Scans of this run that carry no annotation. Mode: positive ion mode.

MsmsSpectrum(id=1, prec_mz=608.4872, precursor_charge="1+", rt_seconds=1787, peaks={298.2633: 1000, 299.2674: 67, 337.1655: 57, 590.4798: 238})

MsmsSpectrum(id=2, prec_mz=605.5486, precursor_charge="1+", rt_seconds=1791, peaks={135.0509: 33, 247.1744: 98, 249.1687: 40, 265.1940: 484, 267.2129: 174, 321.2250: 99, 341.2633: 80, 531.5038: 82, 549.4079: 41, 605.5399: 1000})

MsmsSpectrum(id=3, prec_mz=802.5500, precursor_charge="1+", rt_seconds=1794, peaks={183.9748: 160, 203.0602: 60, 219.0807: 1000, 220.0805: 445, 603.5323: 647, 617.5250: 441, 729.2688: 144, 783.6929: 42, 784.6024: 500, 785.4865: 419})

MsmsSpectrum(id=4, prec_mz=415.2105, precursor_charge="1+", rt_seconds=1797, peaks={119.0490: 1000, 126.9912: 69, 132.9971: 48, 171.1118: 485, 172.0657: 55, 270.2434: 911, 271.2411: 218, 277.0800: 75, 295.0921: 270, 397.2968: 63})

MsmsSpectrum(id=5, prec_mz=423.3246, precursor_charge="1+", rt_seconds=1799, peaks={311.2510: 23, 339.2652: 21, 367.2545: 341, 395.3544: 31, 405.3083: 128, 406.3866: 16, 408.2737: 82, 423.3283: 1000})

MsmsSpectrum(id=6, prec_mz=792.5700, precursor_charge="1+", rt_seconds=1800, peaks={183.9832: 54, 605.5717: 140, 606.5960: 190, 607.5466: 1000, 608.1652: 45, 774.5474: 107})

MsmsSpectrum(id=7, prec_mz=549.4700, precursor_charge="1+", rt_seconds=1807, peaks={219.1741: 144, 220.1774: 90, 270.2788: 384, 271.2822: 332, 305.2106: 18, 306.2139: 18, 493.4069: 16, 549.4704: 1000})

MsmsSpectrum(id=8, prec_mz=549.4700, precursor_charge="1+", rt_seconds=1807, peaks={219.1407: 193, 220.1427: 151, 270.2499: 1000, 271.2359: 927, 271.8901: 53, 305.1903: 77, 306.1781: 95, 493.3363: 377, 531.4492: 106})

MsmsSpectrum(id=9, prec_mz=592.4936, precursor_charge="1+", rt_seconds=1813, peaks={298.2737: 1000, 299.2672: 79, 321.1612: 170, 574.5063: 394, 575.4642: 87})

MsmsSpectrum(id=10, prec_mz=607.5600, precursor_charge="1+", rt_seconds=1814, peaks={265.1937: 415, 266.2189: 435, 267.1991: 310, 268.2456: 162, 298.2749: 1000, 322.3433: 107, 532.4913: 92, 551.3152: 637, 589.4826: 167, 590.4903: 284})

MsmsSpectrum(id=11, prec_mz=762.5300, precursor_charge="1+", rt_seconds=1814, peaks={184.0168: 140, 577.5245: 1000, 744.6210: 324})

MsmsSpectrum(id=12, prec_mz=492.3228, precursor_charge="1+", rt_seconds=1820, peaks={270.2538: 121, 286.3175: 281, 288.3369: 51, 435.1842: 67, 436.2444: 293, 456.4314: 45, 474.4048: 241, 475.3223: 1000, 476.0345: 44})

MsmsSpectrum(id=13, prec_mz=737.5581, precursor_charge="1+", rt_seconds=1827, peaks={184.0157: 897, 185.0604: 185, 263.2205: 453, 475.3717: 235, 552.5640: 220, 601.5585: 196, 639.5831: 338, 681.4920: 364, 719.4882: 1000, 720.6757: 313})

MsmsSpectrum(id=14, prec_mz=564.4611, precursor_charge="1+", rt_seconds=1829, peaks={265.1292: 103, 270.2770: 1000, 508.4426: 397, 528.3699: 129, 546.4699: 243})

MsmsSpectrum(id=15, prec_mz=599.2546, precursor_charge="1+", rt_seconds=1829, peaks={225.1571: 309, 269.1994: 64, 313.2392: 1000, 339.9487: 173, 543.3267: 137, 580.6298: 55, 582.0931: 991})

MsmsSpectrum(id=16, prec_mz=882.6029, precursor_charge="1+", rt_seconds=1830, peaks={282.9852: 231, 600.5923: 184, 622.5018: 1000, 623.4730: 204, 683.5606: 166, 697.5573: 134, 795.5951: 408, 846.6846: 164, 864.6329: 787, 865.6973: 234})

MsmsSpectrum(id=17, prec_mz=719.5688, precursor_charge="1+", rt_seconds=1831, peaks={184.0347: 1000, 463.3915: 80, 465.3472: 141, 701.5588: 917, 702.3665: 51})

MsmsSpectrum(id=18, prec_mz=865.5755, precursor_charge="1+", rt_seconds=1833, peaks={491.5667: 61, 505.3480: 42, 605.6046: 52, 652.6523: 40, 654.6339: 180, 679.5718: 77, 680.6042: 1000, 778.4276: 117, 847.5906: 234, 848.6276: 110})

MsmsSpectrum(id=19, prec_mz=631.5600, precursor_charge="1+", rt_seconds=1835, peaks={267.2099: 43, 273.2144: 80, 291.2182: 67, 293.2239: 49, 341.2742: 1000, 342.2900: 84, 347.2542: 101, 557.5339: 49, 575.3594: 43, 631.5554: 272})

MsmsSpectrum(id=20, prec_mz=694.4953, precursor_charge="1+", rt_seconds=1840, peaks={184.0102: 168, 337.2881: 72, 514.4657: 66, 607.4015: 1000, 637.8273: 54, 638.4931: 242, 676.4559: 195, 677.4547: 59})

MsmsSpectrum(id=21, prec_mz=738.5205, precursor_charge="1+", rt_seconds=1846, peaks={247.2174: 260, 265.2445: 838, 303.1909: 605, 321.3023: 325, 401.1937: 316, 419.2883: 286, 457.3181: 254, 475.2504: 447, 603.5466: 1000, 721.5328: 687})

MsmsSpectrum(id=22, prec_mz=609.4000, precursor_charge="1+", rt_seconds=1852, peaks={298.2558: 119, 497.2585: 80, 552.3391: 240, 553.3090: 1000, 553.9421: 52})

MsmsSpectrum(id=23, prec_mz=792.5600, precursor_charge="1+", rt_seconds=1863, peaks={605.6027: 136, 606.6183: 188, 607.5736: 1000})

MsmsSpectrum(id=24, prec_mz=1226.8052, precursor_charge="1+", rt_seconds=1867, peaks={967.5155: 87, 985.5496: 795, 1023.5748: 177, 1041.5771: 1000, 1061.6732: 69, 1079.6786: 259, 1097.6240: 443, 1135.7336: 73, 1153.8458: 70, 1191.8666: 94})

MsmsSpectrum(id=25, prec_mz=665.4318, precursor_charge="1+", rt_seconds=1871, peaks={443.2386: 40, 553.3014: 42, 591.3608: 118, 609.3320: 509, 647.4122: 1000, 648.1409: 42})

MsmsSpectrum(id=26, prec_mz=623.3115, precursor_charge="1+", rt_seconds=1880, peaks={267.2365: 398, 321.9902: 202, 511.2859: 110, 567.3444: 1000, 568.0186: 40, 606.2237: 633})

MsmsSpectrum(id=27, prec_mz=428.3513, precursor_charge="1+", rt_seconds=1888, peaks={243.0464: 139, 270.1808: 53, 288.2781: 452, 299.1513: 586, 311.2474: 51, 318.8419: 45, 340.9884: 125, 355.0471: 1000, 410.4204: 238, 411.3729: 184})

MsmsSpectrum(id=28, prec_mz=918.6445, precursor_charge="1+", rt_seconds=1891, peaks={399.1905: 109, 455.2455: 116, 511.3499: 225, 565.2172: 1000, 567.4609: 49, 621.2507: 984, 623.4744: 64, 677.2810: 635, 733.3358: 177})

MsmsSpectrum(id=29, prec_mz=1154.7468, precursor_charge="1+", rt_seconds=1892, peaks={579.2229: 85, 635.3063: 68, 691.3232: 121, 745.2476: 931, 747.4350: 120, 801.3007: 1000, 857.3292: 750, 913.3542: 374, 951.5919: 96, 969.6594: 82})

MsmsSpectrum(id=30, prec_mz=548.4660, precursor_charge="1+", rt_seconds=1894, peaks={219.1356: 113, 270.2349: 430, 305.1983: 60, 376.3164: 45, 394.4081: 301, 492.3821: 69, 530.4272: 1000, 531.4404: 98, 548.4688: 376})

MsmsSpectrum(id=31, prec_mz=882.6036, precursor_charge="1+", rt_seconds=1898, peaks={184.0826: 133, 282.9582: 287, 621.5096: 173, 622.5103: 1000, 683.6542: 145, 795.5295: 460, 822.4659: 135, 836.7426: 176, 864.6105: 594, 865.6686: 177})

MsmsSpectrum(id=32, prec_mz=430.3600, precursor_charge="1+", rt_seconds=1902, peaks={299.3402: 170, 300.1750: 517, 301.1222: 686, 311.2831: 930, 342.0210: 244, 355.1826: 140, 356.2745: 806, 357.1738: 1000, 412.3475: 397, 413.2273: 500})

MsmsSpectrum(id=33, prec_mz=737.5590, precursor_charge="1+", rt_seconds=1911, peaks={183.9819: 477, 185.0311: 86, 475.3209: 82, 595.6608: 91, 596.4876: 1000, 601.5744: 70, 639.5767: 78, 681.5211: 77, 719.4460: 176, 720.5402: 91})

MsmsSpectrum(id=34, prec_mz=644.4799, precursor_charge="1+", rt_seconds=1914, peaks={132.0509: 229, 341.3023: 304, 359.3800: 285, 588.4749: 262, 589.3894: 207, 598.5441: 142, 609.4961: 427, 614.5298: 142, 626.5680: 1000, 627.5085: 912})

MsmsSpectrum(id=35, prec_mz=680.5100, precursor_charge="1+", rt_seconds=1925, peaks={184.0218: 1000, 185.0212: 270, 186.0030: 110, 624.4083: 67})

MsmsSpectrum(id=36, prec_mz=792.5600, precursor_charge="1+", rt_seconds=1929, peaks={183.9762: 45, 605.5559: 126, 606.5765: 190, 607.5383: 1000, 608.1931: 46})

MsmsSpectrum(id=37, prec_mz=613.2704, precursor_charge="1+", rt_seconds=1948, peaks={239.1619: 485, 339.9712: 183, 596.1649: 1000})

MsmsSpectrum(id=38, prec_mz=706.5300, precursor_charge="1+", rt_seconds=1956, peaks={184.0229: 1000, 185.0162: 247, 186.0658: 110, 339.9958: 55})

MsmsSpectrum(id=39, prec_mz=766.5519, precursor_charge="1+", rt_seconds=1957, peaks={183.9896: 1000, 364.2204: 41, 403.2525: 98, 406.3231: 43, 625.5367: 521, 668.4692: 47, 679.5340: 45, 706.5053: 42, 748.5255: 211, 749.5696: 91})

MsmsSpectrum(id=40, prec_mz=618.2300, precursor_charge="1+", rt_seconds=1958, peaks={280.1766: 153, 339.2646: 120, 341.2382: 1000, 342.2811: 247, 561.3953: 168, 562.4123: 680, 582.6260: 131, 599.5748: 426, 600.4521: 639, 601.4002: 493})

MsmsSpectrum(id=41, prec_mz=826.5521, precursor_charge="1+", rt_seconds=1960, peaks={184.0730: 1000, 185.0766: 45, 222.0134: 135, 341.3042: 195, 605.5484: 42, 627.5328: 143, 643.4660: 47})

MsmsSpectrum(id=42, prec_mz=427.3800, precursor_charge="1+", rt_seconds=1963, peaks={129.0029: 79, 185.0783: 470, 203.0878: 196, 269.1677: 616, 287.1833: 94, 297.1627: 290, 315.2129: 1000})

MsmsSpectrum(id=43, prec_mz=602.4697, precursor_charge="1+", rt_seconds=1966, peaks={265.2551: 92, 313.2898: 158, 314.2233: 119, 319.2791: 100, 345.2327: 118, 546.3557: 202, 570.4678: 1000, 584.4068: 476, 585.4152: 172, 593.5294: 184})

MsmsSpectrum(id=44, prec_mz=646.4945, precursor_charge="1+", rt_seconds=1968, peaks={132.0046: 42, 535.2777: 79, 591.3321: 1000, 600.4910: 91, 628.4758: 112, 629.4585: 61})

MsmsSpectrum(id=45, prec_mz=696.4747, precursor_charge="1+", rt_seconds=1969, peaks={262.2094: 57, 504.4729: 58, 516.4838: 1000, 518.5106: 111, 534.4889: 392, 640.3903: 214, 679.4706: 292})

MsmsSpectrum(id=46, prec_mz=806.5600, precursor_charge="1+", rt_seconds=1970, peaks={183.9949: 1000, 184.9936: 163, 185.9691: 43, 607.5442: 152, 621.5255: 49, 788.6038: 113})

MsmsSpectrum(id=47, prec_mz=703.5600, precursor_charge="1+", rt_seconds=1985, peaks={184.0412: 1000, 185.0268: 262, 186.0235: 127, 685.5681: 176})

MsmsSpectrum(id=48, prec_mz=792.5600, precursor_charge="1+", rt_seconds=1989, peaks={184.0137: 160, 605.5883: 129, 606.5903: 166, 607.5820: 1000})

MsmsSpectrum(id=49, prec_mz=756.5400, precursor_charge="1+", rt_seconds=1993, peaks={184.0225: 1000, 184.9995: 278, 185.9977: 106, 255.1839: 49, 615.5122: 51, 697.5181: 47})

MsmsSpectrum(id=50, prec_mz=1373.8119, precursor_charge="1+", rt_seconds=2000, peaks={592.6722: 842, 670.3253: 468, 695.8704: 221, 771.6088: 1000, 1338.3982: 643})

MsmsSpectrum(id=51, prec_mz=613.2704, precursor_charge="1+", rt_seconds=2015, peaks={239.1814: 429, 339.9949: 168, 557.3281: 77, 596.1998: 1000})

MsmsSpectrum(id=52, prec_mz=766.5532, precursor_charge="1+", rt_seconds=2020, peaks={184.0012: 946, 185.0324: 65, 364.2874: 63, 375.2316: 111, 403.2588: 183, 625.5336: 1000, 668.5558: 75, 679.4574: 545, 748.5229: 300, 749.5920: 130})

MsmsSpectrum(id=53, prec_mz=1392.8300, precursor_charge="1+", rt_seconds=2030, peaks={663.4251: 155, 689.8071: 251, 704.6216: 128, 716.3792: 377, 743.6302: 230, 768.3052: 208, 884.5767: 172, 887.6630: 241, 1252.9968: 178, 1392.8171: 1000})

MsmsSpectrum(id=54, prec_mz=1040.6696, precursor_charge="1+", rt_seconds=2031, peaks={518.5627: 44, 536.5349: 212, 860.6068: 49, 878.6744: 67, 1022.6554: 1000})

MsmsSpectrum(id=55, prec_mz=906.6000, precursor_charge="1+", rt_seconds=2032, peaks={607.8969: 317, 646.6295: 1000, 808.5910: 240, 819.3904: 233, 821.7111: 231, 862.5523: 259, 871.6206: 246, 888.7078: 657, 889.7408: 411, 898.3164: 203})

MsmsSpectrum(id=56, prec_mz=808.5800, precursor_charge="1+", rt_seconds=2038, peaks={184.0006: 1000, 482.3434: 188, 537.3252: 143, 621.4389: 237, 648.4484: 86, 649.4528: 391, 650.4419: 764, 666.4500: 180, 667.5423: 76, 790.5967: 678})

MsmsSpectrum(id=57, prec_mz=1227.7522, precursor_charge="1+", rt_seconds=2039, peaks={844.7493: 245, 862.6672: 344, 900.6138: 421, 1006.7461: 304, 1024.7010: 382, 1042.7648: 416, 1098.8031: 664, 1154.7568: 1000, 1164.8765: 309, 1209.6833: 657})

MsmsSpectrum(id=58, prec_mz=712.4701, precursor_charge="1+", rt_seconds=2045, peaks={184.0246: 309, 571.5022: 1000, 653.5423: 110, 656.4497: 60, 694.5085: 54, 695.3788: 57})

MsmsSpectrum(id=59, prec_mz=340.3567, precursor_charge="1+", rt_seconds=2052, peaks={135.0977: 24, 247.2104: 41, 265.2347: 75, 266.2303: 26, 284.1938: 31, 304.3066: 136, 305.3055: 30, 322.3205: 267, 323.3083: 66, 340.3618: 1000})

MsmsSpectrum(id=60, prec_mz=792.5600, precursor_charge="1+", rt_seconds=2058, peaks={183.9957: 163, 605.5667: 137, 606.5777: 169, 607.5571: 1000, 774.5609: 45})

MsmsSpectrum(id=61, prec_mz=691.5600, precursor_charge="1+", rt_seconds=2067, peaks={184.0208: 1000, 185.0221: 360, 186.0185: 115, 673.6208: 178})

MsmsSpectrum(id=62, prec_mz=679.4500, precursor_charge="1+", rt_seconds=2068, peaks={184.0125: 523, 185.0114: 112, 567.3323: 165, 595.3991: 48, 623.3795: 1000, 624.0718: 52, 661.4341: 312})

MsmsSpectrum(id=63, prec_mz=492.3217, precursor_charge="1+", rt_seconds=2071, peaks={270.3338: 44, 288.2831: 57, 435.2997: 162, 436.2782: 411, 473.6607: 60, 474.4420: 516, 475.3094: 1000})

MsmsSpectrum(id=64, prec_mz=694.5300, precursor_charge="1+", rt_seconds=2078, peaks={183.9872: 1000, 184.9912: 333, 186.0046: 152, 336.1999: 62, 337.2555: 52, 638.3918: 109, 676.5309: 51})

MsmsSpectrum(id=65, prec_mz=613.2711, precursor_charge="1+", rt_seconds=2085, peaks={239.1717: 419, 327.2602: 160, 339.9406: 151, 557.3480: 247, 594.7855: 49, 596.1242: 1000})

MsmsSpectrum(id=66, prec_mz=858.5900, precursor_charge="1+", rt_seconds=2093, peaks={184.0283: 1000, 185.0239: 184, 186.0084: 50, 282.9449: 168, 599.5986: 48, 673.5563: 237, 674.5852: 53, 771.5502: 130, 840.6625: 64, 841.7155: 65})

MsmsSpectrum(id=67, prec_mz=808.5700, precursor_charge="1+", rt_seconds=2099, peaks={184.0039: 1000, 184.9864: 181, 186.0071: 44, 537.3774: 47, 621.4431: 51, 649.4692: 122, 650.4705: 115, 667.5334: 41, 678.5837: 44, 790.5162: 73})

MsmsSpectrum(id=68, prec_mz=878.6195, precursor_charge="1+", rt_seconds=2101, peaks={536.5060: 357, 554.6296: 81, 577.5162: 159, 578.5973: 71, 579.5522: 176, 605.5362: 114, 695.5528: 100, 819.5248: 390, 860.6264: 1000, 861.6743: 73})

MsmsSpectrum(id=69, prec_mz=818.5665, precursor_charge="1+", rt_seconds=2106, peaks={184.0223: 1000, 633.6002: 597, 759.4518: 110, 800.6249: 47})

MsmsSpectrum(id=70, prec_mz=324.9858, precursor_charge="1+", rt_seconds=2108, peaks={213.1343: 137, 269.0696: 486, 279.3421: 168, 281.2271: 229, 283.2748: 603, 289.3128: 139, 297.1672: 106, 306.2133: 187, 307.2453: 1000, 308.2951: 226})

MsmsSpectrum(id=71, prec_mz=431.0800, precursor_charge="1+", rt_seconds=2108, peaks={340.9879: 173, 341.9895: 191, 342.9975: 1000, 360.9672: 63})

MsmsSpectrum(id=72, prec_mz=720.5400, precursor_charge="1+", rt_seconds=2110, peaks={184.0338: 1000, 185.0298: 251, 186.0171: 93, 359.2232: 51, 362.2362: 167, 702.5911: 88})

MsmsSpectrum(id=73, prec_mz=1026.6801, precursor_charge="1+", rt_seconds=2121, peaks={520.5060: 85, 521.5393: 119, 522.4992: 93, 540.6321: 96, 684.6913: 50, 846.7268: 73, 864.7213: 100, 1008.6951: 1000, 1017.6251: 76})

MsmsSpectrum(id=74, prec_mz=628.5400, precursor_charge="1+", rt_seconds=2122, peaks={203.1252: 41, 254.1840: 40, 269.1741: 66, 270.1664: 43, 341.2662: 1000, 342.2705: 802, 611.2732: 133})

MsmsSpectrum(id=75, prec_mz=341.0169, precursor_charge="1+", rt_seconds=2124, peaks={95.0819: 57, 266.2401: 84, 267.2320: 95, 284.1494: 77, 285.2253: 218, 305.2729: 72, 322.3133: 56, 323.2705: 216, 324.9498: 1000, 325.9664: 255})

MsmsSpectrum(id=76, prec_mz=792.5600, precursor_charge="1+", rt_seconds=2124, peaks={184.0042: 294, 605.5632: 133, 606.5776: 183, 607.5736: 1000, 651.5446: 229, 774.4958: 42})

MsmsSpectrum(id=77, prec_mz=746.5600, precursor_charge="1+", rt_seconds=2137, peaks={184.0179: 1000, 185.0118: 170, 186.0183: 72, 359.2240: 56, 386.3024: 44, 388.2454: 186, 605.5858: 86, 728.5233: 75})

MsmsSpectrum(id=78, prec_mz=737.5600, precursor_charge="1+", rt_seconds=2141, peaks={183.9938: 1000, 185.0642: 151, 263.2116: 251, 482.3653: 134, 483.4459: 146, 596.4797: 938, 678.4564: 658, 681.4321: 287, 694.5072: 334, 719.5305: 306})

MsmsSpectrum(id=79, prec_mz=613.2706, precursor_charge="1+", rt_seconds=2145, peaks={239.1599: 426, 269.2250: 42, 327.2586: 226, 339.9610: 135, 501.2925: 110, 556.4304: 51, 557.3639: 1000, 595.5988: 295, 596.2657: 836})

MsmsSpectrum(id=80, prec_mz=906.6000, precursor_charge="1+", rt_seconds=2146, peaks={283.1468: 317, 605.6501: 218, 645.7015: 239, 646.5906: 885, 785.9644: 241, 821.6217: 303, 827.0768: 202, 871.8579: 258, 888.7059: 1000, 889.7219: 435})

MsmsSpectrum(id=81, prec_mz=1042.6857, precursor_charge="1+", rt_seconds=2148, peaks={538.6320: 203, 556.5518: 1000, 718.6469: 210, 880.6787: 281, 1024.7944: 84, 1042.6738: 106})

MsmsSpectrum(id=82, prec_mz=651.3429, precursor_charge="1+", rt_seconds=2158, peaks={184.0592: 64, 193.1011: 41, 277.2617: 71, 295.2713: 658, 321.9870: 323, 341.3106: 77, 357.0175: 45, 539.3217: 78, 595.4139: 1000, 634.2440: 767})

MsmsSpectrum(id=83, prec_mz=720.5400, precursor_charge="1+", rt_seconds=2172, peaks={184.0180: 1000, 185.0276: 274, 186.0236: 99, 336.1869: 606, 360.1862: 42, 362.2131: 68, 364.2492: 88, 385.2505: 288, 579.4755: 42, 702.5262: 174})

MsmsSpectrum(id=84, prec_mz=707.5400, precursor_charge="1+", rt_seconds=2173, peaks={184.0130: 1000, 185.0114: 180, 583.5038: 70, 595.3740: 57, 651.4342: 513, 689.5597: 41})

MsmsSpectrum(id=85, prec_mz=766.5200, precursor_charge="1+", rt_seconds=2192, peaks={184.0435: 127, 623.5478: 88, 624.5833: 123, 625.5488: 1000, 626.1569: 47, 707.5024: 119})

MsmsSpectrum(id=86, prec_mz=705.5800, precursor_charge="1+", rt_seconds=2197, peaks={184.0315: 1000, 185.0275: 306, 186.0092: 140, 687.5965: 205})

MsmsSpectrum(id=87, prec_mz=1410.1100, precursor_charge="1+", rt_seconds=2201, peaks={703.6035: 541, 704.6138: 612, 705.8323: 69, 706.5739: 718, 707.5668: 700, 720.5922: 93, 721.6489: 72, 889.6273: 832, 890.6304: 1000})

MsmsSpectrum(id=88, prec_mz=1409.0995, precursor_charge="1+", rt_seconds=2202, peaks={703.5807: 681, 704.6051: 78, 705.6158: 86, 706.5670: 742, 720.5562: 87, 888.7985: 63, 889.6329: 1000})

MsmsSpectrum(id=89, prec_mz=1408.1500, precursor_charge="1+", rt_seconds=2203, peaks={703.6078: 550, 704.6667: 1000, 705.6221: 542, 886.7288: 275, 887.7026: 690, 888.7125: 473})

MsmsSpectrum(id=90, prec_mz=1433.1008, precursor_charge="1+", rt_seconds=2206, peaks={685.5909: 40, 703.6757: 668, 717.7111: 54, 730.5624: 856, 744.5977: 102, 913.6270: 1000})

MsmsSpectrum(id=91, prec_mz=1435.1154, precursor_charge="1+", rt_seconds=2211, peaks={703.5889: 604, 704.5845: 40, 731.6439: 49, 732.5726: 788, 746.6201: 91, 914.6979: 56, 915.6570: 1000})

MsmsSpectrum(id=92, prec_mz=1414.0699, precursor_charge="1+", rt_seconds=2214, peaks={706.5791: 583, 707.5677: 1000, 708.5762: 605, 720.6334: 76, 721.5986: 153, 722.5867: 77, 890.7148: 56, 891.6678: 57, 1355.0983: 56})

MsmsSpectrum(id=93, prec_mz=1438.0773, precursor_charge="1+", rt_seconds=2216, peaks={706.5887: 956, 720.5737: 117, 732.5967: 1000, 733.5886: 57, 734.6142: 55, 746.6344: 136, 889.6685: 56, 915.7352: 74, 917.6899: 76, 1379.1187: 67})

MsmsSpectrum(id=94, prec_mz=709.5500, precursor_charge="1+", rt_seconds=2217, peaks={184.0278: 1000, 185.0096: 439, 186.0199: 360, 187.0077: 53})

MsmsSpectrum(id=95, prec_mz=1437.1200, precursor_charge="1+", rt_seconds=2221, peaks={703.5980: 377, 704.6100: 716, 705.6048: 278, 706.5463: 110, 732.5706: 466, 733.5688: 884, 734.5917: 438, 915.6949: 374, 916.6368: 1000, 917.6372: 783})

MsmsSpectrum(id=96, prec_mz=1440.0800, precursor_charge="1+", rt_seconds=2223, peaks={706.5518: 597, 707.5657: 917, 708.5373: 526, 721.5682: 126, 732.5759: 570, 733.5933: 1000, 734.5792: 665, 747.6309: 120, 748.6763: 91, 1381.1544: 113})

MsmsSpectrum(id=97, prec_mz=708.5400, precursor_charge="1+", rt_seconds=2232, peaks={184.0731: 1000, 185.0767: 279, 186.0775: 118})

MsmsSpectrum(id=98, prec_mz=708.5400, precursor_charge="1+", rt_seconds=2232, peaks={184.0295: 1000, 185.0242: 326, 186.0156: 147})

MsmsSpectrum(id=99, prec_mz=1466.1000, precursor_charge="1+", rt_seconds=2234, peaks={732.5792: 569, 733.5737: 1000, 734.5911: 612, 746.5964: 85, 747.6129: 138, 748.6151: 87, 760.5677: 66, 916.6823: 59, 917.6449: 57, 1407.0884: 70})

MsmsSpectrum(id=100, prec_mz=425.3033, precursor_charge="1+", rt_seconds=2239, peaks={175.1188: 86, 203.1209: 376, 204.1123: 43, 233.1800: 64, 257.1025: 280, 313.1538: 201, 369.2336: 1000, 369.8529: 55, 407.2886: 51})

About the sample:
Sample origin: Homo sapiens
Instrument: LTQ Orbitrap Velos
Study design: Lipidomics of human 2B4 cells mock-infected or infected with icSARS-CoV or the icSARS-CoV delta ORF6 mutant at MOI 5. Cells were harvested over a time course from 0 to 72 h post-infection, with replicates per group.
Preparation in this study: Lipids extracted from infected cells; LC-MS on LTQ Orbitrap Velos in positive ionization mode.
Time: 36 h post-infection
Treatment: icSARS-CoV delta ORF6 mutant infection
Strain: 2B4
Dose: MOI 5
Material: cells
Method: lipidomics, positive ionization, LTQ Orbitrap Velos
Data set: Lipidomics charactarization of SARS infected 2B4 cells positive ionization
